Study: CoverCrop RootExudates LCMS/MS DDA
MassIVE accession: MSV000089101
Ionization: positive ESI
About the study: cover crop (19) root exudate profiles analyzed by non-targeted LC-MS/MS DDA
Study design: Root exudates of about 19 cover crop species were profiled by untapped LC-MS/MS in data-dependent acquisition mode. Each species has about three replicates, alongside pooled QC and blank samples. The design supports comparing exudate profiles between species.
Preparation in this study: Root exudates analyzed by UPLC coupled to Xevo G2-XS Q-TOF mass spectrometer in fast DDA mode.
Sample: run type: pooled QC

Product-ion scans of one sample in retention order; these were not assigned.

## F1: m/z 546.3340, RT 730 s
71.082   785,
133.085   594,
179.118   594,
317.106   666,
402.788   832,
425.407   594,
440.764   571,
447.293   594,
455.357   618,
471.176   999,
489.222   594,
505.712   809,
516.357   903

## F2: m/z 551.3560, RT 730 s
89.059   524,
89.064   261,
117.090   208,
133.084   340,
133.094   208,
144.077   999,
166.093   305,
311.233   270,
421.254   202,
428.321   264,
471.263   540,
481.946   300,
507.275   221,
534.467   319

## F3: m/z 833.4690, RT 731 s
187.153   6,
283.045   8,
357.071   18,
358.341   7,
362.058   10,
416.052   9,
429.095   8,
562.861   9,
584.382   11,
584.888   12,
592.379   13,
606.895   13,
658.407   6,
833.472   999

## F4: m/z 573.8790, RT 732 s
89.056   91,
89.062   109,
117.090   95,
133.087   197,
144.080   247,
255.169   102,
377.213   100,
409.245   119,
540.352   999,
540.377   371,
540.854   673,
540.880   84,
541.376   98,
569.318   101

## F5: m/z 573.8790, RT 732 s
87.048   38,
89.060   172,
133.086   74,
144.077   50,
177.105   43,
177.118   35,
188.104   32,
210.112   34,
421.232   43,
540.354   999,
540.852   539,
540.871   146,
541.359   190,
556.367   32

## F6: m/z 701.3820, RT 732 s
421.965   5,
459.285   7,
518.836   7,
570.853   6,
584.891   8,
701.392   999

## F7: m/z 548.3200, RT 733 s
87.047   166,
89.061   451,
102.067   142,
124.078   225,
133.087   999,
144.844   129,
155.099   213,
177.112   244,
269.293   122,
518.329   237,
518.351   549,
518.846   701,
519.340   490,
519.851   126

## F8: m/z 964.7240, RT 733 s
87.050   7,
89.056   6,
89.062   18,
117.091   9,
133.086   36,
175.095   9,
177.121   29,
309.195   11,
313.308   17,
485.330   7,
947.692   130,
948.691   44,
948.723   10,
964.713   999

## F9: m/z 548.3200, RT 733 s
89.059   223,
89.066   156,
102.067   123,
133.085   999,
177.108   172,
221.146   104,
327.213   107,
347.247   97,
518.345   720,
518.841   870,
519.335   443,
519.356   423,
519.844   192,
526.329   161

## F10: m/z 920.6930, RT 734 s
89.062   16,
127.153   12,
133.087   52,
177.111   24,
221.144   11,
265.164   9,
309.199   11,
313.311   29,
353.224   9,
441.270   14,
903.660   105,
903.721   8,
904.661   92,
920.687   999

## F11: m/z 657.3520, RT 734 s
117.093   437,
133.089   343,
213.117   999,
518.338   591,
540.857   314,
540.876   722,
557.832   437,
583.404   707,
583.890   532,
584.397   314,
599.804   700,
623.874   314

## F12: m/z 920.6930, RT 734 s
89.059   13,
89.066   11,
133.084   31,
177.113   30,
221.138   26,
265.167   16,
309.186   15,
313.307   13,
353.231   10,
357.340   20,
573.347   8,
903.666   115,
904.668   59,
920.688   999

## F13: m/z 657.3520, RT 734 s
133.091   312,
466.453   276,
518.332   276,
519.333   262,
540.355   375,
540.841   347,
565.840   255,
583.394   999

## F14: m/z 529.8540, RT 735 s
92.064   36,
163.086   37,
245.240   37,
302.077   28,
305.211   30,
312.109   30,
341.986   34,
386.353   35,
411.227   30,
471.242   44,
496.331   999,
496.834   538,
497.330   129,
521.351   34

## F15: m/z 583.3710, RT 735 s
131.065   287,
468.793   318,
475.808   318,
489.936   267,
496.312   302,
496.329   683,
496.820   335,
496.837   999,
542.375   277

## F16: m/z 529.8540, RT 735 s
83.086   47,
183.071   142,
237.228   60,
290.188   84,
367.301   49,
431.131   51,
471.237   87,
473.235   133,
496.317   377,
496.336   999,
496.829   532,
496.854   112,
512.213   51,
513.314   67

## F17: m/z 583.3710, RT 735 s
124.117   159,
133.084   202,
177.115   235,
330.206   149,
422.351   259,
425.149   159,
463.275   293,
474.821   255,
496.324   999,
496.345   250,
496.833   759,
497.270   183,
502.313   187,
546.359   226

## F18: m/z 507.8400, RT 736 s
138.028   48,
155.969   34,
159.123   61,
191.147   38,
284.954   45,
304.919   38,
342.226   38,
427.218   66,
435.240   99,
474.315   999,
474.814   335,
474.839   52,
475.312   36,
490.283   144

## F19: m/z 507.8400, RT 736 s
233.156   57,
255.166   60,
331.123   65,
343.041   95,
385.180   70,
401.990   100,
424.378   76,
434.156   130,
469.772   95,
471.428   68,
474.309   378,
474.325   999,
474.813   114,
474.829   127

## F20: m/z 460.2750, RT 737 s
85.104   424,
89.067   553,
102.063   463,
132.025   515,
133.083   309,
133.092   999,
146.093   321,
207.148   321,
231.116   515,
295.234   463,
376.217   360,
403.104   527,
419.199   321,
431.792   360

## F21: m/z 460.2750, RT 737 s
89.060   824,
89.069   719,
123.941   403,
133.086   491,
149.038   596,
205.163   473,
215.145   771,
262.108   491,
375.229   648,
386.304   438,
419.224   999,
426.158   508,
430.788   456,
432.289   526

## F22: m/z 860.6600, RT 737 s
89.059   23,
133.085   35,
133.091   53,
134.091   13,
177.114   17,
357.363   26,
531.477   11,
541.316   10,
620.102   15,
793.565   150,
794.564   52,
815.620   50,
816.591   10,
860.670   999

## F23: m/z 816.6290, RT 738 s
89.058   114,
98.104   63,
133.086   999,
175.100   77,
177.112   395,
221.139   211,
313.310   162,
357.338   109,
547.327   116,
749.517   216,
749.550   585,
771.576   289,
772.593   151,
788.483   95

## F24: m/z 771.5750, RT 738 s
89.059   313,
89.065   269,
97.100   108,
117.088   88,
133.085   999,
141.171   81,
155.180   121,
177.111   380,
221.136   87,
269.295   112,
309.192   141,
313.309   246,
629.783   88,
727.545   212

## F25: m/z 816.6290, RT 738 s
89.058   131,
131.069   121,
133.090   439,
161.119   146,
175.103   132,
177.111   459,
221.145   138,
313.326   232,
395.259   104,
433.807   98,
749.515   306,
749.538   999,
771.581   752,
800.647   112

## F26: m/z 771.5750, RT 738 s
89.062   381,
117.100   114,
131.072   125,
133.087   999,
159.100   91,
161.129   84,
177.113   188,
178.119   110,
221.135   116,
265.168   92,
309.193   80,
313.311   337,
353.215   76,
727.562   341

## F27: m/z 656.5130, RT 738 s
73.035   147,
89.060   436,
133.085   999,
133.091   367,
177.110   686,
221.139   147,
265.166   122,
309.191   105,
313.305   155,
313.315   124,
415.253   186,
483.447   100,
639.510   429,
640.514   164

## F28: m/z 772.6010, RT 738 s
89.059   176,
117.092   268,
118.093   149,
133.086   999,
133.097   188,
177.105   263,
177.112   369,
205.153   189,
313.305   155,
503.305   165,
705.508   685,
705.538   154,
727.563   608,
728.563   340

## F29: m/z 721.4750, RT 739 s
697.460   999

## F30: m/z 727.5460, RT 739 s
87.046   104,
89.062   591,
89.067   156,
117.095   276,
133.086   999,
177.105   118,
177.114   247,
221.130   118,
265.169   235,
313.308   227,
357.342   140,
415.261   166,
459.292   114,
683.541   116

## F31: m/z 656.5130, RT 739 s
89.062   598,
97.100   58,
117.088   180,
133.087   999,
177.111   440,
221.144   115,
313.305   72,
313.322   132,
357.334   128,
415.258   165,
595.485   74,
639.506   522,
640.505   92,
640.524   80

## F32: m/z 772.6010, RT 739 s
89.061   481,
117.091   181,
133.079   115,
133.087   462,
133.096   151,
177.108   137,
177.115   366,
265.172   165,
348.173   102,
397.255   129,
705.515   999,
727.558   426,
727.579   179,
728.565   114

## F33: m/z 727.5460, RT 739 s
89.059   321,
89.067   214,
117.093   95,
133.086   999,
177.113   640,
221.141   147,
255.162   89,
265.166   96,
265.175   85,
309.190   185,
313.308   139,
357.330   218,
459.287   120,
683.530   323

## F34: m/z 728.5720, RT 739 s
89.061   302,
131.081   147,
133.089   999,
177.106   130,
177.113   336,
226.272   139,
357.351   207,
459.285   193,
661.479   241,
661.518   152,
683.517   257,
684.534   220,
700.447   136,
722.449   121

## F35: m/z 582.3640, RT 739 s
101.064   999,
112.115   804,
268.979   633,
301.141   609,
329.261   682,
351.139   731,
351.221   804,
415.131   682,
416.796   585,
435.215   585,
471.322   633,
537.362   829,
541.389   609,
563.991   585

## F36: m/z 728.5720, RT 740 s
85.104   171,
89.058   244,
97.109   256,
133.084   650,
133.092   999,
177.113   379,
225.261   178,
313.307   319,
353.219   162,
357.336   414,
568.573   175,
662.487   170,
683.530   656,
684.538   348

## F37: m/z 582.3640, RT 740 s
109.099   648,
144.075   783,
207.137   972,
221.238   756,
225.174   837,
277.221   810,
311.185   891,
350.146   783,
369.016   567,
396.843   783,
397.758   675,
411.284   999,
521.869   594,
536.316   594

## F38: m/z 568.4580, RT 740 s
89.059   913,
111.120   115,
125.134   78,
133.087   999,
134.088   112,
165.094   67,
177.110   216,
177.119   310,
221.135   91,
239.145   73,
283.173   109,
331.990   59,
357.343   65,
361.291   90

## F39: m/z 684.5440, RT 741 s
71.089   286,
89.060   356,
117.091   234,
133.087   999,
166.127   286,
177.117   847,
207.041   298,
221.137   234,
313.305   333,
357.341   433,
415.256   245,
610.349   222,
617.463   654,
639.503   321

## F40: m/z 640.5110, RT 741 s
89.055   175,
89.061   261,
121.104   137,
133.077   151,
133.085   852,
175.103   179,
177.112   136,
221.135   154,
313.319   730,
518.921   269,
578.312   171,
595.481   999,
599.326   171,
612.410   696

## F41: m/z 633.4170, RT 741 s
238.257   800,
360.175   800,
448.200   700,
489.105   739,
547.885   719,
616.270   999,
621.461   779

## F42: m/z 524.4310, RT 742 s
85.104   136,
89.060   924,
97.099   115,
133.087   999,
133.095   494,
141.162   72,
177.112   377,
221.136   69,
269.294   94,
283.168   91,
283.178   333,
463.417   67,
507.419   72,
507.434   190

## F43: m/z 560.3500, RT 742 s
117.096   260,
258.189   260,
275.101   240,
376.771   290,
385.827   560,
386.189   300,
403.247   999,
433.330   480,
455.357   869,
473.203   290,
473.449   400,
474.256   280,
537.997   549,
538.665   260

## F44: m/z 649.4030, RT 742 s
96.920   43,
133.083   39,
208.136   45,
247.169   39,
254.144   59,
298.161   58,
345.243   40,
410.433   45,
477.438   42,
592.434   39,
593.330   46,
597.077   45,
600.627   39,
649.411   999

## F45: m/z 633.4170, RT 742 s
176.139   378,
275.098   432,
349.939   338,
353.155   338,
428.324   999,
470.227   324,
483.677   594,
518.404   648,
550.339   364,
569.291   513,
571.185   419,
606.417   324

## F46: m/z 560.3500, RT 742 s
97.098   612,
163.115   435,
164.938   645,
177.157   468,
214.252   580,
271.019   468,
374.055   790,
411.246   403,
459.494   419,
489.245   387,
492.364   999,
514.447   468,
520.338   532,
539.356   548

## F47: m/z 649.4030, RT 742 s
100.111   350,
100.119   999,
303.991   849,
307.199   383,
409.275   366,
477.354   383,
517.275   666,
566.249   699,
586.961   416,
619.408   683,
622.012   999,
631.401   500,
631.569   816,
637.185   383

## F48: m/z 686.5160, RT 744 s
112.037   251,
201.125   130,
353.264   118,
430.764   146,
483.370   174,
575.507   255,
597.481   821,
597.501   999,
598.482   187,
598.502   231,
599.498   183,
613.917   170,
620.382   134,
669.430   150

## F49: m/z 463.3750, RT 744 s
89.064   320,
92.057   109,
100.015   137,
133.082   166,
133.092   120,
153.025   187,
159.000   311,
170.999   149,
243.085   160,
339.193   234,
341.199   999,
341.218   165,
423.274   743,
446.142   154

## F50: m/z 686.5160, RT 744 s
287.172   243,
354.284   387,
397.224   487,
415.230   254,
415.243   301,
417.062   258,
528.891   473,
597.483   999,
597.507   770,
598.476   269,
598.496   855,
624.988   265,
669.498   222,
684.673   401

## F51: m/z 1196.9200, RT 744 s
115.075   181,
117.092   367,
175.138   161,
233.167   243,
234.174   115,
349.264   161,
407.307   173,
715.278   115,
832.590   124,
1044.341   185,
1179.868   148,
1179.896   148,
1186.124   111,
1196.932   999

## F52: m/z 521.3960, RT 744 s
95.088   557,
113.045   480,
121.086   461,
247.046   461,
261.052   480,
262.064   442,
266.174   461,
303.225   999,
343.219   500,
386.109   442,
437.299   826,
453.186   788,
463.285   500,
480.325   903

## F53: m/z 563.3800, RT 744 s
163.103   50,
293.203   63,
311.993   55,
333.263   84,
347.244   294,
347.256   193,
348.262   126,
358.178   65,
389.354   63,
395.215   999,
396.221   145,
441.797   231,
457.824   53,
530.286   59

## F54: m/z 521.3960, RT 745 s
88.994   375,
96.020   406,
166.095   375,
177.030   469,
210.186   375,
234.039   437,
239.089   406,
239.132   999,
248.170   437,
249.177   359,
263.196   359,
349.197   703,
385.182   375,
462.407   500

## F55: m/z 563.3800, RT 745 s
101.059   103,
147.007   87,
239.126   89,
239.161   113,
283.201   87,
291.180   83,
336.331   83,
347.248   399,
395.212   999,
396.216   252,
396.231   225,
441.801   374,
441.816   100,
519.378   83

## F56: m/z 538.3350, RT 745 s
281.848   331,
297.057   378,
327.243   685,
356.175   295,
391.098   319,
431.401   331,
456.994   354,
471.220   490,
471.237   999,
502.378   532,
517.831   414,
520.354   485,
521.160   319,
522.083   390

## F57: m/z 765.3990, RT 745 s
101.063   40,
144.077   39,
211.116   22,
537.499   52,
598.338   28,
613.338   27,
621.047   34,
672.049   22,
704.429   40,
720.470   34,
727.958   28,
736.202   26,
736.489   45,
765.410   999

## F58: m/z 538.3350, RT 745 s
183.069   358,
215.110   358,
256.275   370,
279.031   432,
302.265   999,
309.676   358,
311.306   555,
371.226   567,
412.132   703,
441.254   308,
452.319   333,
471.232   481,
498.303   863,
517.838   715

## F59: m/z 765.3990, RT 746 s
186.134   29,
313.080   38,
375.217   39,
452.314   24,
533.327   18,
544.337   18,
561.373   25,
598.365   31,
656.353   29,
665.443   20,
697.826   18,
700.549   28,
749.539   40,
765.408   999

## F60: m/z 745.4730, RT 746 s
102.069   521,
115.075   478,
175.142   637,
205.157   999,
233.181   376,
492.311   506,
523.405   565,
535.526   478,
544.402   680,
564.516   594,
604.458   608,
661.351   449,
678.492   434,
686.551   376

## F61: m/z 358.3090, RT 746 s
91.061   595,
116.055   425,
121.102   637,
166.120   425,
175.132   829,
187.048   723,
204.097   489,
211.119   744,
229.132   999,
243.209   553,
245.208   425,
249.151   425,
259.159   744,
275.999   446

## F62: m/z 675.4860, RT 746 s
101.102   999,
156.095   444,
265.181   463,
313.209   833,
355.287   463,
415.364   518,
429.279   463,
439.173   555,
475.964   703,
518.045   740,
552.848   592,
572.980   592,
593.938   870,
641.937   906

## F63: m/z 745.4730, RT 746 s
97.066   33,
117.096   31,
134.094   40,
144.087   29,
183.130   29,
186.126   32,
231.161   72,
375.146   31,
519.389   31,
540.348   47,
591.350   28,
687.466   28,
704.941   46,
745.481   999

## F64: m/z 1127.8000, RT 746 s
279.082   781,
655.620   749,
726.457   562,
788.509   625,
886.138   656,
924.147   718,
931.817   781,
957.942   656,
966.326   656,
1045.335   625,
1054.042   999,
1061.677   874,
1106.369   687

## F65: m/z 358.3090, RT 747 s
121.108   184,
129.023   121,
136.128   131,
145.107   116,
169.087   107,
173.034   175,
227.153   359,
243.123   116,
259.244   150,
285.178   107,
313.133   160,
317.960   165,
324.982   112,
358.311   999

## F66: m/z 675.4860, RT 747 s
91.068   370,
151.112   370,
207.122   573,
247.137   370,
267.187   425,
272.185   518,
318.195   370,
417.250   370,
551.161   666,
552.166   555,
552.257   555,
590.477   610,
604.384   999,
655.740   870

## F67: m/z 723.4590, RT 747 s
101.065   592,
115.077   518,
117.093   703,
128.148   518,
149.959   536,
319.682   999,
347.248   536,
375.269   573,
389.248   814,
404.016   610,
414.715   869,
545.677   795,
591.847   610,
631.327   666

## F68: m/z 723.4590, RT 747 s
165.187   15,
173.121   34,
204.150   22,
395.840   18,
399.268   18,
453.108   21,
577.049   21,
626.465   25,
677.463   30,
683.414   18,
690.304   20,
706.412   18,
713.905   20,
723.465   999

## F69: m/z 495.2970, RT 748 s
96.091   358,
171.087   339,
177.114   490,
216.841   471,
254.229   358,
261.328   641,
274.943   452,
311.276   377,
321.130   452,
335.117   396,
424.207   471,
433.661   867,
454.343   999,
477.395   358

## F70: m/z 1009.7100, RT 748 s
219.106   20,
398.281   22,
628.414   16,
693.686   21,
739.788   19,
864.553   23,
890.927   16,
924.837   20,
925.405   16,
946.273   16,
968.994   17,
990.432   24,
1009.706   999

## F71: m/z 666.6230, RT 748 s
91.058   79,
107.971   97,
311.294   999,
311.307   580,
312.302   327,
355.285   79,
365.841   91,
497.318   82,
539.402   91,
577.520   617,
577.551   123,
578.530   267,
654.089   101,
666.619   473

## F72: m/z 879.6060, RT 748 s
295.167   30,
491.790   29,
513.409   64,
576.878   29,
588.607   36,
617.486   29,
618.363   33,
692.501   34,
699.281   30,
770.494   60,
826.534   30,
846.515   30,
848.592   31,
879.600   999

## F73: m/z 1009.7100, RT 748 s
295.075   12,
305.195   20,
401.214   13,
479.269   13,
603.593   11,
612.921   15,
688.896   12,
701.466   31,
744.335   14,
817.547   18,
824.516   17,
968.944   13,
992.470   11,
1009.703   999

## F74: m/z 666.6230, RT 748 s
157.091   75,
206.152   121,
279.099   66,
289.303   130,
306.068   69,
311.298   999,
312.306   309,
327.300   75,
336.078   72,
403.316   66,
577.533   274,
578.514   110,
578.806   78,
619.810   72

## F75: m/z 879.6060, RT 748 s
117.100   21,
177.065   24,
254.141   21,
428.219   29,
451.068   16,
484.930   20,
667.172   28,
779.495   18,
787.301   16,
800.441   24,
820.542   42,
839.991   24,
846.553   20,
879.606   999

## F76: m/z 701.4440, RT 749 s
222.094   19,
274.130   23,
299.022   17,
301.076   15,
334.213   17,
343.179   19,
348.162   15,
386.179   14,
393.236   19,
572.571   22,
639.402   22,
649.094   20,
672.449   32,
701.452   999

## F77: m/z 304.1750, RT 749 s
69.068   375,
125.066   589,
135.124   446,
148.076   410,
159.119   999,
161.020   357,
165.129   500,
202.041   606,
233.108   731,
233.986   428,
244.120   410,
247.131   375,
261.156   856,
262.151   428

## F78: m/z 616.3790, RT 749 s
78.980   653,
133.091   999,
193.093   480,
209.087   768,
334.245   596,
356.078   576,
366.305   519,
405.225   673,
438.896   807,
448.254   653,
449.278   538,
466.290   711,
567.706   634,
600.510   500

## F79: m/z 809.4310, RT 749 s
116.080   45,
244.152   49,
248.191   54,
313.890   51,
319.212   51,
362.318   58,
507.141   56,
517.670   66,
517.958   64,
577.646   60,
628.358   75,
735.497   64,
800.930   51,
809.434   999

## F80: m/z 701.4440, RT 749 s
173.118   440,
175.127   759,
187.103   579,
244.103   500,
266.832   999,
291.223   519,
340.256   500,
425.255   420,
455.102   440,
496.916   559,
545.520   599,
557.386   619,
668.235   539,
679.428   539

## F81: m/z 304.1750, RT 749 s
105.069   500,
107.089   649,
113.977   624,
137.141   599,
145.027   699,
147.115   524,
165.039   674,
184.114   574,
193.077   824,
210.129   699,
212.236   999,
234.125   599,
247.141   749,
260.140   724

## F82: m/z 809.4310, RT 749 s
175.143   196,
401.779   71,
446.660   82,
455.310   175,
484.324   74,
510.330   66,
679.955   66,
720.461   96,
727.986   66,
764.490   66,
767.759   71,
781.443   66,
800.949   68,
809.435   999

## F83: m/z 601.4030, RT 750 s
101.095   61,
117.090   205,
123.041   63,
133.109   67,
264.158   134,
265.159   86,
341.020   69,
429.292   56,
447.286   78,
447.299   70,
505.347   79,
521.376   102,
570.280   69,
601.398   999

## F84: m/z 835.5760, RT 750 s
219.168   22,
221.141   12,
264.182   11,
357.086   10,
358.077   11,
431.100   23,
450.796   19,
463.144   10,
560.436   14,
580.152   15,
598.396   20,
820.854   11,
827.986   28,
835.579   999

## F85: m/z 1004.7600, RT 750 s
97.072   65,
157.121   62,
157.133   90,
215.169   150,
273.203   40,
404.908   36,
408.313   40,
788.681   60,
811.038   47,
827.520   40,
909.079   47,
958.313   53,
988.732   40,
1004.756   999

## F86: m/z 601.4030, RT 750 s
117.103   428,
236.140   535,
264.147   713,
264.161   999,
277.218   369,
381.250   333,
387.246   871,
447.283   345,
447.298   369,
471.944   345,
522.007   321,
553.297   381,
559.337   333,
583.027   333

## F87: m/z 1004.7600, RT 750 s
100.088   62,
157.124   606,
158.126   78,
175.136   62,
213.155   58,
215.171   337,
273.212   42,
291.217   44,
426.219   86,
549.418   80,
843.563   62,
968.774   42,
987.704   58,
1004.768   999

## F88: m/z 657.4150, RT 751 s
175.137   538,
213.116   464,
233.155   482,
233.180   678,
278.222   446,
330.216   821,
361.303   999,
377.217   553,
441.334   500,
527.945   482,
556.709   482,
558.261   517,
614.293   642,
634.755   910

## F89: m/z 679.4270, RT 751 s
164.106   343,
175.132   492,
233.178   492,
251.098   373,
251.174   358,
291.232   537,
303.063   641,
331.190   358,
381.284   507,
412.863   999,
466.927   343,
590.442   656,
625.388   343,
638.963   373

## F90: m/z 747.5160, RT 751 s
143.075   474,
175.133   457,
302.174   525,
305.181   474,
374.171   440,
480.281   558,
484.054   491,
586.812   491,
613.405   558,
625.639   457,
695.455   999,
713.452   457,
716.291   830,
719.501   863

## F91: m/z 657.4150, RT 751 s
117.090   677,
140.065   725,
150.127   580,
175.142   500,
179.131   967,
224.076   951,
276.107   500,
289.162   484,
291.216   693,
373.853   596,
378.721   999,
405.212   451,
580.803   484,
598.389   661
